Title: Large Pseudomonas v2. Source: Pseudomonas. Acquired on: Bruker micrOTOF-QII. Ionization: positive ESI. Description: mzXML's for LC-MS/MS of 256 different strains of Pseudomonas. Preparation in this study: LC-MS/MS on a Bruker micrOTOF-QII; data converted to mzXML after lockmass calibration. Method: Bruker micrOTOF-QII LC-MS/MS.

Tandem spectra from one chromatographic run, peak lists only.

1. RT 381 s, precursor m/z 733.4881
- 449.2157:12
- 467.3700:5
- 561.3363:25
- 562.3423:8
- 563.5066:5
- 673.4624:20
- 674.4711:13
- 730.5238:13
- 731.5299:10
- 733.4869:100

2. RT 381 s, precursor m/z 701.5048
- 256.1337:6
- 320.1542:4
- 459.3209:16
- 460.3151:5
- 488.2976:8
- 561.4866:28
- 562.4938:6
- 563.4977:9
- 589.3771:12
- 701.5023:100

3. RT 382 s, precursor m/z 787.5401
- 300.1565:5
- 305.1486:6
- 346.1604:6
- 528.2602:5
- 675.4294:8
- 705.5385:5
- 727.5190:13
- 728.5245:6
- 787.5398:100

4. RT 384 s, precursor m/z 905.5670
- 303.1204:17
- 331.1189:12
- 349.1267:28
- 406.1909:11
- 842.5801:13
- 843.5799:13
- 901.5975:12
- 902.5955:100
- 903.6008:60
- 905.5604:95

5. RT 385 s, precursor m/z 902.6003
- 285.1074:10
- 303.1256:11
- 331.1204:8
- 349.1295:14
- 388.1669:7
- 406.1846:12
- 842.5751:10
- 899.5992:16
- 900.5817:25
- 902.5944:100

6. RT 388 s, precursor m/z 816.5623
- 259.0968:12
- 293.1750:9
- 305.1019:13
- 323.1142:20
- 644.4139:13
- 756.5384:13
- 759.4993:15
- 813.5568:22
- 814.5544:35
- 816.5590:100

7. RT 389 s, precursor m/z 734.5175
- 279.0853:56
- 467.3814:50
- 492.3277:38
- 563.5068:43
- 621.3611:100
- 622.3801:76
- 624.3758:55
- 673.4642:37
- 731.5183:58

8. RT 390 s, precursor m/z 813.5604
- 316.1493:42
- 360.1551:32
- 362.1594:100
- 380.1693:43
- 644.4135:63
- 704.4261:34
- 705.5370:39
- 756.5334:87
- 811.5748:40
- 813.5623:90

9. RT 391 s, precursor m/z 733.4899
- 279.0855:10
- 449.2128:4
- 561.3381:7
- 562.3450:4
- 621.3614:7
- 673.4653:9
- 674.4679:4
- 730.5219:10
- 731.5259:6
- 733.4875:100

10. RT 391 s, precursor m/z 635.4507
- 353.2267:3
- 409.1806:3
- 411.2006:5
- 467.2520:3
- 521.3049:8
- 522.3212:2
- 523.3217:13
- 524.3272:4
- 633.4370:42
- 635.4488:100

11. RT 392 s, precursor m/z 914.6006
- 372.1814:7
- 378.1929:7
- 400.1727:8
- 418.1863:11
- 742.4435:7
- 794.5581:6
- 854.5735:16
- 855.5909:8
- 856.5905:10
- 914.5976:100

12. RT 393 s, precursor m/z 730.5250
- 261.0797:23
- 279.0869:48
- 297.0990:27
- 353.1650:16
- 561.3392:42
- 617.4052:17
- 618.3914:32
- 673.4640:48
- 728.5076:23
- 730.5209:100

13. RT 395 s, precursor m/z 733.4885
- 261.0786:6
- 279.0845:12
- 280.0910:5
- 297.0953:8
- 561.3340:10
- 673.4645:12
- 674.4626:5
- 730.5228:12
- 731.5269:10
- 733.4837:100

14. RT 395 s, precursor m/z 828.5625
- 260.1601:6
- 328.1551:7
- 334.1633:8
- 374.1582:8
- 656.4073:13
- 658.4212:8
- 768.5325:13
- 769.5381:7
- 770.5500:9
- 828.5557:100

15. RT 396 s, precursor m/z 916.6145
- 296.1663:6
- 314.1713:7
- 321.1389:6
- 354.1660:5
- 378.1924:9
- 796.5659:7
- 855.5899:7
- 856.5944:17
- 914.5903:45
- 916.6091:100

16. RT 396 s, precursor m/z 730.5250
- 279.0849:49
- 294.1306:26
- 297.0953:29
- 391.2775:20
- 477.3142:22
- 561.3362:17
- 673.4621:20
- 727.5192:17
- 728.5121:29
- 730.5182:100

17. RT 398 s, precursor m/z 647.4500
- 423.1942:3
- 424.1984:1
- 461.2494:1
- 479.2573:1
- 535.3198:10
- 536.3252:2
- 537.3281:1
- 591.3813:1
- 647.4475:100

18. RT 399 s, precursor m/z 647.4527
- 349.1157:1
- 423.1956:3
- 424.2002:1
- 479.2569:1
- 535.3200:11
- 536.3250:3
- 537.3326:2
- 591.3851:1
- 647.4469:100

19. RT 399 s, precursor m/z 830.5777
- 288.1569:6
- 316.1553:6
- 334.1626:11
- 598.4058:7
- 658.4247:10
- 710.5306:5
- 770.5499:16
- 771.5558:8
- 828.5568:28
- 830.5712:100

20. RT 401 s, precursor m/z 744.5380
- 205.0855:16
- 251.0904:53
- 269.1003:19
- 572.3917:19
- 575.3505:21
- 630.3956:20
- 684.5125:16
- 687.4776:23
- 742.5175:81
- 744.5337:100

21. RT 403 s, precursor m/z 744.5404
- 233.0802:10
- 251.0919:34
- 269.1044:27
- 515.3345:10
- 572.3950:14
- 575.3569:11
- 684.5189:13
- 687.4819:22
- 742.5250:26
- 744.5406:100

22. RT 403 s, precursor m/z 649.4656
- 423.1993:5
- 475.3017:5
- 478.3228:3
- 535.3235:17
- 536.3271:3
- 537.3374:4
- 587.4274:6
- 589.4485:6
- 647.4506:100
- 649.4638:43

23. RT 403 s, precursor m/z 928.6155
- 326.1730:11
- 344.1844:9
- 354.1710:6
- 372.1781:12
- 390.1904:8
- 696.4460:5
- 868.5909:14
- 869.6044:8
- 870.6157:6
- 928.6170:100

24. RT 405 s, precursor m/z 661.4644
- 377.1840:3
- 437.2219:3
- 549.3360:16
- 550.3428:4
- 551.3430:3
- 601.4409:5
- 658.5051:7
- 659.5042:3
- 661.4645:100

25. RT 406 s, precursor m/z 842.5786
- 272.1664:4
- 282.1501:5
- 300.1614:11
- 318.1737:8
- 328.1588:5
- 346.1691:15
- 670.4364:9
- 782.5610:10
- 783.5627:6
- 842.5850:100

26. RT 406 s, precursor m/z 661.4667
- 225.0768:2
- 377.1960:3
- 437.2187:6
- 546.3784:2
- 549.3439:11
- 550.3473:4
- 601.4480:4
- 658.5049:9
- 659.5091:4
- 661.4717:100

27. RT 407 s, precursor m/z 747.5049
- 205.0860:7
- 251.0950:50
- 252.0988:7
- 269.1057:6
- 632.4211:7
- 684.5226:8
- 687.4872:7
- 744.5468:57
- 745.5471:35
- 747.5103:100

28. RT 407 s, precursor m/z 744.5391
- 205.0856:6
- 251.0972:41
- 269.1040:6
- 460.2733:7
- 572.3945:6
- 573.4033:6
- 632.4209:9
- 684.5187:6
- 742.5287:17
- 744.5428:100

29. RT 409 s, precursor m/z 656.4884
- 207.0664:30
- 225.0775:100
- 377.1965:12
- 434.2539:41
- 489.3230:21
- 546.3823:58
- 547.3843:16
- 549.3456:18
- 601.4465:30
- 656.4911:51

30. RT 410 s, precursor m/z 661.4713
- 207.0673:4
- 225.0777:11
- 377.1973:5
- 489.3240:9
- 549.3447:6
- 601.4507:10
- 602.4557:4
- 658.5110:12
- 659.5123:7
- 661.4741:100
